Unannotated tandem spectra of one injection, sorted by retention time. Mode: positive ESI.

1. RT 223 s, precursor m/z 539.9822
89.0707 41
97.0663 43
123.0819 38
133.0850 45
177.1175 39
199.1231 75
293.1764 48
341.2344 48
448.1571 40
478.9748 37
498.4939 77
504.0506 39
507.5012 100
507.9855 43

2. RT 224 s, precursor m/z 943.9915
181.0841 15
286.9566 10
371.0151 11
388.0470 10
403.8894 11
441.1562 12
443.1627 9
609.8525 9
687.3462 10
693.0128 10
706.9031 10
736.9362 10
739.9777 11
943.9921 100

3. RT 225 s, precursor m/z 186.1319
99.0625 43
123.1249 42
139.0797 29
141.1245 22
143.9999 43
145.1032 21
162.0060 58
163.1148 100
164.1155 32
181.1243 37

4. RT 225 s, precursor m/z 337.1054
220.9340 24
222.1412 16
227.1259 16
272.0125 31
276.1329 9
282.1412 21
299.0156 5
300.2613 16
306.8839 7
313.8603 4
335.1837 18
335.2347 3
337.1072 100

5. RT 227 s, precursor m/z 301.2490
87.0411 8
137.1453 11
141.1246 9
148.9625 8
162.0643 11
167.1448 10
170.1576 10
175.1494 9
198.1834 100
199.1875 30
206.9496 7
245.1123 8
284.2624 8
301.2473 8

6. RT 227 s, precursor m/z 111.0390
87.0058 93
88.0100 63
88.0245 92
89.0107 88
96.0096 100
97.0252 59
99.0121 88

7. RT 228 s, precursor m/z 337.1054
97.0996 28
101.0611 18
155.0703 21
211.0968 20
211.1459 25
237.0347 22
262.9320 24
297.0491 12
299.1153 17
337.1084 100

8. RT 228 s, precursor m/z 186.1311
77.0080 35
84.9614 38
89.0444 35
99.0596 40
114.9586 30
127.0961 38
133.8914 34
143.9989 28
145.1032 28
162.0145 33
163.1128 100
164.1079 33
180.0184 31
186.1338 90

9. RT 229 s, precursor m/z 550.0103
133.9720 39
166.0901 36
166.9366 36
258.9148 38
268.9261 41
293.1117 41
319.1441 38
357.9146 48
411.9762 44
449.2729 37
470.9854 46
519.5004 37
525.9797 36
526.9924 100

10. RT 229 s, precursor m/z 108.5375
87.0020 76
96.0095 100
97.0291 100
97.1329 20
98.0146 70

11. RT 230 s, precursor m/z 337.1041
113.9845 12
174.9521 12
189.0511 17
245.8972 23
255.1064 9
275.1659 12
277.1216 15
295.1609 4
317.1266 12
337.1057 100

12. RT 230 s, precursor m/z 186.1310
98.0186 32
99.0625 26
127.0951 13
140.9970 18
143.9942 19
145.1176 21
148.1072 21
162.0161 8
163.0273 17
163.1151 100
164.1191 36
166.1798 9
181.1235 62
186.1331 52

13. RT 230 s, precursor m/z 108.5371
84.5003 57
87.0021 35
97.5134 39
98.5125 100
98.6909 9

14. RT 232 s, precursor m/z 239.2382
125.1283 41
133.0807 43
143.9537 46
169.8932 41
175.1151 34
179.1420 44
196.9606 100
197.0694 34
213.0453 41
218.0536 52

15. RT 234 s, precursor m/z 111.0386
87.0014 66
88.5294 46
90.5289 50
98.5124 100
99.0169 54
99.5103 42
99.5300 46
100.0286 8

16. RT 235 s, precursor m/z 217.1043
81.0710 13
135.9699 30
157.0871 20
165.0874 18
183.1017 60
187.8369 13
193.0769 29
199.1654 20
217.1049 100

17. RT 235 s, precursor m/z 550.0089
115.9575 64
133.9698 38
177.1082 38
226.1117 36
298.2395 43
369.2946 40
378.7987 43
452.9384 34
519.0089 60
525.9667 32
526.9850 100
531.5091 49
538.5008 34
540.5191 40

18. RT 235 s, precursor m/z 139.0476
95.0498 63
98.9519 27
111.0849 71
114.9715 61
116.9646 44
121.0610 100
121.9729 69

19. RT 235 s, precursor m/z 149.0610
88.9320 43
104.0062 40
105.0366 43
107.0366 55
116.0291 36
132.0051 47
141.0302 31
149.0611 100

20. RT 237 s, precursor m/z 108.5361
87.0003 95
97.0253 100
98.1211 41

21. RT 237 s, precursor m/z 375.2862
170.1179 62
171.1212 18
172.1291 27
179.0118 21
214.0186 19
226.0429 16
236.0474 15
241.0306 19
272.2233 100
273.2288 17
316.9287 15
331.2070 26
353.8385 15
375.2896 17

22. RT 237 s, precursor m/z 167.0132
84.9568 84
132.0576 91
133.0212 100
143.9919 72
144.9932 66
148.0348 78
149.0840 72
159.0140 51
162.0087 67

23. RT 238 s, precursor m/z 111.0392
87.0059 100
96.0077 58
97.0116 41
97.0253 44
98.0167 52
109.0260 59

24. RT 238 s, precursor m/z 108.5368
78.0109 71
87.0077 60
95.5078 48
98.5121 100

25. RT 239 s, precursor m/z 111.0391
87.0036 92
88.0213 63
91.0194 62
96.0105 100
97.0233 50
97.9399 20
98.0167 50
98.0541 19
99.0120 86
99.9491 43
100.0127 47

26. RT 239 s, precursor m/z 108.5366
87.0077 16
95.0072 26
97.5115 19
98.5125 100
98.6831 7

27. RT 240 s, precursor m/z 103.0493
88.0219 57
91.0257 100
97.0233 60
100.0306 61
103.0494 83

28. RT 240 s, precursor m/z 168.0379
84.9614 52
85.9871 46
125.9874 100
138.0268 13
139.0517 50
143.9943 45
157.0522 53

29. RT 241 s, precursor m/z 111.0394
82.0225 65
82.9940 81
87.0042 67
88.0250 96
96.0078 16
97.0283 77
98.8787 24
99.0092 100
99.9670 27
102.0328 88

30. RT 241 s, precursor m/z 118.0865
99.9888 14
118.0856 100

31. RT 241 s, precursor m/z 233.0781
175.0416 30
186.9959 34
190.9557 19
192.9471 32
202.1419 20
208.9651 37
211.0133 30
233.0748 100

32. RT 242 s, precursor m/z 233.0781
95.0847 14
143.0393 37
175.0022 36
175.1995 26
182.1319 34
192.9913 5
207.0584 37
222.2719 21
233.0777 100

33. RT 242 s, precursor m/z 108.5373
89.8398 4
98.5117 100
104.9063 23

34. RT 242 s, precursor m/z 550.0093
137.1337 53
161.0032 53
175.0995 49
299.9311 54
330.8345 42
339.1118 47
450.9563 40
513.1567 51
519.5062 42
526.9865 100
527.4860 45
528.4910 41
530.5037 49
539.0500 50

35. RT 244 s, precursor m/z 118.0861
102.0589 16
118.0859 100

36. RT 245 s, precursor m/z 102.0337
79.0171 21
79.0521 5
81.0800 16
84.9588 18
85.0422 7
88.0230 63
88.1258 13
97.0308 100
100.0326 22

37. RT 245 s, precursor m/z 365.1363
101.0612 28
195.9521 13
221.9874 33
228.0619 44
234.9613 35
261.1174 23
273.0367 32
309.1451 35
326.0823 63
330.8815 29
341.2568 27
344.1051 31
348.1624 29
365.1321 100

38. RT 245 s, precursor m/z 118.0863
100.0266 14
118.0856 100

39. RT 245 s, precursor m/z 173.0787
97.0605 29
109.1033 36
131.0726 13
131.1203 4
131.9297 26
132.0005 33
141.9714 15
148.9723 35
151.9326 32
155.1076 25
155.9753 25
173.0788 100

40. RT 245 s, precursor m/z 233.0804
125.0305 100
129.0909 64
155.9853 86
163.1189 20
191.9735 47
204.7648 68
217.1008 61

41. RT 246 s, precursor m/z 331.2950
120.1054 13
149.0605 18
171.0172 13
197.9972 13
201.9724 15
212.1996 100
213.2037 43
228.0709 12
248.0719 14
257.1078 17
286.2335 9
324.9310 12
327.0954 10
331.2979 43

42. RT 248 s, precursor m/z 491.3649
212.1994 100
213.2026 19
268.1602 14
280.2476 10
316.2673 13
327.2321 10
334.2382 49
334.7364 36
337.2431 18
353.2111 16
371.2208 40
372.2218 28
456.2700 16
491.3644 66

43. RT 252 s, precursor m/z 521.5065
132.9822 51
256.0378 41
289.1637 53
311.1231 44
341.0255 43
355.1036 47
359.0442 42
370.8358 74
438.9258 100
483.1786 55
498.4964 44
507.4981 51
509.9059 45
519.3448 41

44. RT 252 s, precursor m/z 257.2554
129.0909 49
143.1035 38
181.1192 28
187.1726 38
203.8527 5
212.2020 86
213.0367 42
216.9573 24
216.9778 14
257.2570 100

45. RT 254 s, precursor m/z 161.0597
84.9579 76
101.9484 79
113.9591 70
125.9837 64
143.0773 80
143.1035 84
143.9943 51
145.0339 100

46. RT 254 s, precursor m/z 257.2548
91.0270 24
109.0264 20
119.0963 34
125.0305 34
168.1694 30
177.0224 14
211.0566 40
212.2018 100
213.0860 39
213.2045 47
217.9657 29
234.0237 23
239.1484 22
242.9541 21

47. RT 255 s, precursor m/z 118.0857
89.9660 10
118.0851 100

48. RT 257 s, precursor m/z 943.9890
228.1188 19
312.8962 18
369.0231 13
473.7855 19
565.9631 15
592.9366 16
666.7701 14
680.0229 17
712.0029 14
769.9706 14
844.8079 19
877.0104 14
900.3537 21
943.9904 100

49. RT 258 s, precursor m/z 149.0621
97.0135 46
121.0284 47
130.0095 39
132.0004 36
149.0605 100

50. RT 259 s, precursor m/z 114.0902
83.7273 15
98.6199 9
100.4067 6
108.5785 12
114.0911 100

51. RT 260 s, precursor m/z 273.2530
162.9995 17
169.9736 7
212.1121 8
212.1996 100
212.2250 10
213.2023 12
215.0581 15
233.1274 8
255.1542 11
257.2544 13
271.2329 4
273.2567 21

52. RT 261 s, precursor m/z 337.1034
101.0552 11
133.0853 22
185.0491 17
227.0243 16
249.9038 18
250.0955 14
277.9796 12
286.9402 11
288.8629 18
311.1932 15
319.2830 17
331.2648 17
335.3260 15
337.1042 100

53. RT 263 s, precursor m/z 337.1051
129.9461 15
151.0907 16
228.9123 16
276.1100 12
277.1450 14
279.1974 15
282.2851 14
287.9952 12
295.0962 16
296.9089 15
297.1522 17
319.2830 24
332.2207 16
337.1057 100

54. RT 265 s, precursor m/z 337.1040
97.1017 14
153.0840 23
164.9316 11
175.0311 17
202.0147 24
204.9071 14
213.9110 25
217.0685 13
223.8812 17
245.9816 21
314.8862 15
315.2075 17
317.2260 25
337.1034 100

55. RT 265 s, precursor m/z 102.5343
79.0190 86
85.0275 31
88.0223 97
97.0289 100
100.0365 26

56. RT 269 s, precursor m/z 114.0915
96.0779 16
114.0921 100

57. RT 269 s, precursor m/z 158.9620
97.9734 36
106.9420 42
106.9913 83
114.9395 100
125.0016 72
140.9499 74
143.0179 44
158.9638 56

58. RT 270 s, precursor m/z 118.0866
81.9433 13
91.0555 15
98.9815 11
118.0877 100

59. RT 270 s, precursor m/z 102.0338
79.0150 30
84.9597 16
88.0225 100
92.8570 12
97.0273 56
100.0345 17

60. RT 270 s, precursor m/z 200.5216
101.9484 71
141.1483 95
148.0154 20
158.1553 98
158.9915 79
163.8229 30
163.8509 25
176.9695 39
177.9786 73
183.0964 71
189.0021 100

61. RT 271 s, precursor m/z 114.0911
96.0837 14
114.0920 100

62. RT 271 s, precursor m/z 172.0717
108.8500 76
119.0355 43
130.0072 72
130.9610 90
131.9308 60
131.9479 79
132.0050 61
133.0830 100
134.0710 94
136.0718 90
137.0592 78
149.9547 68
150.0101 71
162.0035 72

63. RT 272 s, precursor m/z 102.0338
79.0177 17
88.0229 100
89.0294 12
97.0292 29

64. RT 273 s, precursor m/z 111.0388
87.0077 76
96.0096 59
99.0118 95
109.0326 100

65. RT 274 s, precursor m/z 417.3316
183.2012 10
185.0247 13
205.0180 17
229.1680 20
237.0043 14
243.0811 17
301.2062 16
314.2703 100
315.2695 40
316.2707 18
358.0579 14
359.2513 18
370.0818 14
415.2594 17

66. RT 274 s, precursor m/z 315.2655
107.0757 39
113.0314 28
119.0898 37
149.0621 68
155.0035 21
161.0006 30
212.2024 100
213.2029 22
227.0602 26
236.2856 33
259.0494 17
262.9999 23
273.2107 20
287.2601 31

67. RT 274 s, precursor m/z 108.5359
87.0021 100
89.5084 61
90.8658 43
96.0077 45
98.5117 94
99.8278 30

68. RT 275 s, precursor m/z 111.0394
87.0022 52
96.0093 65
97.0311 51
99.0125 100
106.0312 35
109.0160 62

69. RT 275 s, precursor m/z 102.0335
79.0190 88
88.0235 100
97.0276 25

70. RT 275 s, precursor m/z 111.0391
79.0150 44
87.0052 67
87.0503 24
88.0194 46
97.0265 86
97.9714 46
98.9498 14
99.0094 100
99.0270 17
100.0166 43

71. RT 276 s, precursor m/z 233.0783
125.9859 54
149.9395 83
151.0785 68
159.0666 68
171.1003 57
176.9324 88
192.9995 61
213.0772 100
217.1534 64
219.1353 75

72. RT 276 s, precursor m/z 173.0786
132.0080 60
133.9655 39
146.0724 37
150.0229 29
173.0777 100

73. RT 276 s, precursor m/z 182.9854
96.0895 39
101.9484 35
115.9418 41
131.0179 42
141.9580 37
143.9561 37
151.0760 42
156.1392 33
156.1590 35
159.9684 100
160.0686 37
164.0341 34
165.0490 41
174.9942 31

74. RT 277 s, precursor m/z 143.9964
88.0194 94
92.8838 100
100.0365 71
102.9686 55
111.0345 83
125.9874 84
143.9997 77

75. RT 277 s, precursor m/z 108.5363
89.5046 33
97.4487 17
97.5154 49
98.0127 38
98.5114 100
99.1615 9

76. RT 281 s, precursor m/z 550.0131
183.1285 24
234.9003 27
237.9723 21
246.9146 21
293.1323 27
453.9711 25
492.3015 22
508.5777 31
509.5600 21
519.0320 28
519.5031 27
526.9862 100
527.4982 33
531.5059 45

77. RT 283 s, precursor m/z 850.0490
175.9871 57
262.1270 50
338.1131 43
376.9091 44
423.9578 50
544.9601 43
579.1589 42
666.0059 46
675.9794 46
706.0271 56
795.5440 49
808.0010 100
809.0143 58
812.1485 46

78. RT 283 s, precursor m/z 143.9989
84.9634 60
88.0138 8
91.0725 11
91.9226 24
102.0167 56
102.0333 100
111.0409 48
120.9825 52
121.9619 36
126.0886 32

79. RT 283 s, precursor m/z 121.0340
88.0246 79
97.0292 48
102.0348 100
113.9633 38

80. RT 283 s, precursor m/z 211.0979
125.0327 51
149.0584 100
149.1544 19
171.1394 34
188.0685 21
188.1203 52

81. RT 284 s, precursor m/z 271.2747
131.0315 21
154.0176 18
161.0081 21
187.0040 15
212.2047 14
226.2144 54
227.2220 34
230.9893 17
232.9240 14
241.0428 20
247.1115 16
254.1675 13
265.8835 13
271.2735 100

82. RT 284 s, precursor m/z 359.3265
97.9950 37
163.0812 45
177.1626 35
256.2307 36
257.9818 57
277.1615 30
291.2939 13
299.1602 22
314.2732 100
314.8192 24
315.2790 33
342.2305 19
356.7574 34
359.3268 91

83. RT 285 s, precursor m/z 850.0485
213.9836 28
217.0860 28
225.9263 29
248.7455 28
314.8440 35
333.9404 30
627.6650 30
676.9886 26
677.3403 32
692.7625 25
699.0136 35
807.9889 100
809.0071 30
809.0522 40

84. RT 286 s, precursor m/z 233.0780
105.0284 4
143.1034 8
147.0808 32
188.1475 22
200.1305 31
201.1340 11
209.1360 100
211.1258 16
216.1263 27
217.1358 26
225.1142 32
233.0780 42

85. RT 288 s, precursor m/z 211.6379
109.1053 9
149.0645 15
159.1243 11
160.0233 7
191.1246 16
191.1452 12
191.1865 12
193.1265 11
199.9741 11
200.1296 100
209.1306 31
209.2438 15
210.1132 14
210.1362 13

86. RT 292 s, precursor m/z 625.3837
262.2108 44
355.0734 25
365.2741 100
366.2838 27
366.3242 26
367.0742 32
405.3014 26
582.5650 30
591.0695 25
594.8066 26
609.3279 34
622.0126 30
623.0282 26
625.3856 34

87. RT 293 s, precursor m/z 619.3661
141.1671 67
171.1340 100
240.2350 82
241.2310 80
281.1371 50
288.9303 46
306.0905 58
333.2250 59
339.1408 57
475.9941 51
480.4858 49
493.4268 46
586.3211 64
605.4133 45

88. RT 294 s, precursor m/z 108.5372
87.0058 39
98.5124 100
105.0141 46

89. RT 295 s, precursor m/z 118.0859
107.0324 20
118.0872 100

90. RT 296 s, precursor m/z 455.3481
127.1085 28
231.0134 33
234.1890 41
252.1999 34
264.1939 51
316.2585 26
316.3059 30
317.2670 29
334.2760 100
395.1284 27
397.2255 38
426.1666 31
438.3426 26
455.3530 39

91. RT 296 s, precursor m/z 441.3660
109.0949 9
224.2068 11
249.9445 8
296.3575 9
303.1205 8
320.2937 22
336.1746 10
338.3048 100
339.3093 18
340.3260 9
375.9677 8
391.2416 9
436.9203 10
441.3701 27

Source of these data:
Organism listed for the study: Homo sapiens
Mass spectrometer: maXis
Sample: method: UPLC-Q-TOF maXis positive mode; material: personal beauty product
Data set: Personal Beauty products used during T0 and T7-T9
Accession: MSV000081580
